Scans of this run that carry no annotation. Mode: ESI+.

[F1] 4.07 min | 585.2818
strong (>30%): 299.140 285.126 287.138 568.245
medium (5-30%): 585.275 300.142 286.131 267.114 569.250 282.113

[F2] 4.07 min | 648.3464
strong (>30%): 472.301 473.307
medium (5-30%): 475.340 474.305 286.092
weak (<5%): 87.102 626.201

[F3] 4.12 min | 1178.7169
strong (>30%): 274.094 204.090 186.076
medium (5-30%): 217.084 292.104 138.057 144.067 366.139 189.086 275.095

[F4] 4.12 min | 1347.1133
strong (>30%): 274.093 186.078 292.105
medium (5-30%): 204.086 120.081 217.083 168.066 138.059 167.035 366.137

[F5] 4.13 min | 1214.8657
strong (>30%): 274.094 204.089
medium (5-30%): 292.103 120.084 366.140 275.098 144.068 186.078 189.086 167.034

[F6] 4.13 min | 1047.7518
strong (>30%): 274.093 204.089 186.077 217.082 292.103 189.091
medium (5-30%): 197.048 126.056 288.123 138.056

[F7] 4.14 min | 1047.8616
strong (>30%): 274.094 186.076 204.087 217.083 144.068 126.056
medium (5-30%): 292.103 189.088 167.035 256.088

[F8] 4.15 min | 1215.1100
strong (>30%): 274.093 204.088 292.105
medium (5-30%): 186.076 217.083 167.035 197.046 189.089 215.060 275.091

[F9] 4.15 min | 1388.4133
strong (>30%): 274.094 204.088 292.104
medium (5-30%): 186.078 197.047 217.083 138.057 275.096 129.104 167.036

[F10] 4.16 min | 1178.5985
strong (>30%): 274.093 204.088 186.078 292.104
medium (5-30%): 217.084 126.056 138.057 189.088 167.036 144.067

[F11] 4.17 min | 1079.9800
strong (>30%): 274.095
medium (5-30%): 186.078 292.105 204.088 217.084 197.046 189.089 126.056 288.121 256.081

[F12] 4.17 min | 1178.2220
strong (>30%): 274.094 204.088 186.077 292.103
medium (5-30%): 217.083 126.056 144.067 197.046 167.036 189.087

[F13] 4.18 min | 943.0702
strong (>30%): 274.095 217.084 186.077 204.089 144.068 189.088
medium (5-30%): 138.055 292.106 256.085 126.055

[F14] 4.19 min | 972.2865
strong (>30%): 274.094 217.083 204.089 292.107
medium (5-30%): 189.089 167.036 197.046 186.079 126.056 288.119

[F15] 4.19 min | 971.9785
strong (>30%): 274.093 204.089 217.084 292.103
medium (5-30%): 197.047 189.087 186.076 126.058 179.034 161.092

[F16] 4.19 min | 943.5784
strong (>30%): 274.094 217.083 186.079 189.088 144.066 126.056 197.045
medium (5-30%): 204.088 292.103 288.120

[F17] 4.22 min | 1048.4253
strong (>30%): 274.093 204.088 186.078 217.083
medium (5-30%): 292.103 189.089 126.057 138.057 144.068 161.093

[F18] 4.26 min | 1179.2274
strong (>30%): 274.093 204.089 186.078
medium (5-30%): 292.103 217.082 144.068 189.089 126.056 167.035 138.056

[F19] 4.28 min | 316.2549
strong (>30%): 85.029 144.104
medium (5-30%): 316.250 257.174 155.147
weak (<5%): 95.085 145.107 86.032 173.158 129.080

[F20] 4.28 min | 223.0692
strong (>30%): 209.012 207.034 191.001 208.031 169.035
medium (5-30%): 210.016 192.003 196.973 198.994 151.026

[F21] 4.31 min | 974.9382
strong (>30%): 274.096 217.085 189.088
medium (5-30%): 204.087 144.068 256.084 292.103 126.056 167.037 161.094

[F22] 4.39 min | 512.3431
strong (>30%): 184.074
medium (5-30%): 104.108 185.079
weak (<5%): 125.002 494.327 258.112 311.258 86.096 312.260 495.329

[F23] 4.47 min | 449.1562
strong (>30%): 337.025 393.089
medium (5-30%): 147.123 145.101 394.087 309.257 163.019 338.026 359.241 395.090

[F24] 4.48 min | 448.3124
strong (>30%): 309.259 145.102 355.266
medium (5-30%): 310.261 337.020 149.134 337.251 199.151 213.166 215.177

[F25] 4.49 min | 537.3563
strong (>30%): 156.078 110.073 492.323
medium (5-30%): 528.347 510.332 493.327 337.251 529.350 319.243 184.075

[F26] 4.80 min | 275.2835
strong (>30%): 256.264
medium (5-30%): 257.270 106.086 88.077 102.093 230.258 228.236

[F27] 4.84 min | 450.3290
strong (>30%): 414.299 339.271 201.165 215.182 321.258
medium (5-30%): 213.165 211.150 133.102 199.150 158.085

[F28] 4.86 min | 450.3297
strong (>30%): 414.300 339.269 201.166 215.181 321.259 158.082
medium (5-30%): 175.149 161.134 147.119 177.129

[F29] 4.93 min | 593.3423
strong (>30%): 180.103 303.170
medium (5-30%): 343.165 181.106 344.172 164.068 301.154 124.078
weak (<5%): 468.263 469.251

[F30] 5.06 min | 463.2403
strong (>30%): 191.109
medium (5-30%): 141.020 217.124 205.123 184.081 245.158 287.198 192.111 231.140 288.208

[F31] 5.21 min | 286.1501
strong (>30%): 201.056 143.052
medium (5-30%): 115.054 135.043 171.045 202.058 151.098 136.054 116.065 131.050

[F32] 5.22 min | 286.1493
strong (>30%): 201.056
medium (5-30%): 143.051 135.046 115.056 171.046 202.059 173.061
weak (<5%): 286.145 159.046 136.048

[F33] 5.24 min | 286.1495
strong (>30%): 201.056
medium (5-30%): 135.045 143.051 171.046 115.055 202.060 173.061 159.045
weak (<5%): 116.060 136.050

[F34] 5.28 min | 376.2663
strong (>30%): 302.187 209.129 292.202 293.188 275.178
medium (5-30%): 218.134 208.146 303.192 219.128 276.176

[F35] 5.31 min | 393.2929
strong (>30%): 376.259
medium (5-30%): 302.185 377.263 292.208 218.130 337.206 378.261 275.178 209.129 358.251

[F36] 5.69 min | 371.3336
strong (>30%): 268.265
medium (5-30%): 269.267 247.936
weak (<5%): 211.207 355.948 353.961 265.949 331.951 254.933 270.268

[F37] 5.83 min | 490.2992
strong (>30%): 431.218 104.108 146.984 285.243
medium (5-30%): 432.221 184.075 286.246 105.111 450.295
weak (<5%): 387.193

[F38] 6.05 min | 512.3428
strong (>30%): 184.075 104.108
medium (5-30%): 125.000
weak (<5%): 185.078 258.110 494.321 329.272 166.063 98.989 86.099

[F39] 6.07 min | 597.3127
strong (>30%): 337.274
medium (5-30%): 155.012 338.278 109.104 263.241 98.986 184.074 173.025
weak (<5%): 317.069 104.111

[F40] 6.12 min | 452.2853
strong (>30%): 311.257
medium (5-30%): 312.266 280.261 281.273 155.016 238.226 109.100 339.227 123.118 86.095

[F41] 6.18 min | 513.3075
strong (>30%): 457.233 104.108 311.261
medium (5-30%): 146.984 476.309 184.074 447.183 240.101 216.981 476.245

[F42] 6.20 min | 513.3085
strong (>30%): 457.233 104.108
medium (5-30%): 311.259 146.983 476.313 184.073 447.183 240.100
weak (<5%): 458.237 477.321

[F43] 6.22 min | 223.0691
strong (>30%): 209.013 191.001 207.034 192.004
medium (5-30%): 169.036 196.970 210.015 107.051 208.032

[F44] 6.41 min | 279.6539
strong (>30%): 184.075 190.964 125.001 216.979 240.101
medium (5-30%): 198.967 86.099 104.108 172.955 162.946

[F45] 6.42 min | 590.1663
strong (>30%): 240.102 337.205 184.075
medium (5-30%): 319.194 181.026 338.210 241.104 125.001 104.106 355.214

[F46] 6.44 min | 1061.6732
strong (>30%): 542.323 483.249
medium (5-30%): 543.324 146.983 484.252 1061.664 544.326 184.074
weak (<5%): 337.272 104.109

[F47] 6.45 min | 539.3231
strong (>30%): 337.273 146.983 483.248
medium (5-30%): 104.108 184.075 337.209 240.096 473.199 181.027 164.993

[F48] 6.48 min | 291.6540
strong (>30%): 184.077 216.978 125.001
medium (5-30%): 104.108 190.965 240.100 181.024 198.967 154.938 136.933

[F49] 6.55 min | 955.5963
strong (>30%): 337.274 478.294
medium (5-30%): 460.281 479.297 338.279 306.284 417.240 263.241
weak (<5%): 461.287 339.276

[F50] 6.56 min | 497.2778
strong (>30%): 457.233 473.198 184.074 337.274 474.201
medium (5-30%): 455.193 439.218 195.005 337.209 228.981

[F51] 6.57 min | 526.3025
strong (>30%): 385.275 354.279 481.231 386.276
medium (5-30%): 105.070 143.087 117.071 145.104 95.086 157.104

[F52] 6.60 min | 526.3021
strong (>30%): 385.273 481.232
medium (5-30%): 386.277 119.087 131.087 354.278 145.105 105.070 98.984 91.056

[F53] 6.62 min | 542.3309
strong (>30%): 483.248 104.108
medium (5-30%): 484.252 146.983 337.275 184.075
weak (<5%): 337.207 338.277 485.253 502.328

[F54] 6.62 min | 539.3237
strong (>30%): 483.248 104.108
medium (5-30%): 337.273 146.984 502.327 473.198 184.074 337.206 484.251
weak (<5%): 240.100

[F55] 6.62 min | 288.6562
strong (>30%): 214.942 184.076 256.004 125.002
medium (5-30%): 274.014 272.988 240.101 237.993 188.927 231.933

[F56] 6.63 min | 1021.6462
strong (>30%): 520.340 184.074
medium (5-30%): 521.344 104.107 502.330
weak (<5%): 522.342 185.078 105.112 337.280 542.321

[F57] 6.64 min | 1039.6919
strong (>30%): 520.339
medium (5-30%): 521.343 184.075 104.108
weak (<5%): 502.329 522.345 503.333 534.355 623.439 185.078

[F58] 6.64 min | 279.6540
strong (>30%): 184.075 216.980 190.965 104.108
medium (5-30%): 198.969 172.955 125.001 136.932 149.015 228.982

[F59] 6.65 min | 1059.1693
strong (>30%): 542.321 104.108 483.248 520.339 544.339
medium (5-30%): 543.325 184.075 484.253 534.355
weak (<5%): 502.329

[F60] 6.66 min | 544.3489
strong (>30%): 184.075
medium (5-30%): 104.108 483.248 185.078 125.001
weak (<5%): 526.328 86.098 484.251 258.111 146.983

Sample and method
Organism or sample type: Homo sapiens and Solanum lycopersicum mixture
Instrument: maXis
Extract: 70/30 methanol/water, SPE Oasis HLB
Serum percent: 100
Material: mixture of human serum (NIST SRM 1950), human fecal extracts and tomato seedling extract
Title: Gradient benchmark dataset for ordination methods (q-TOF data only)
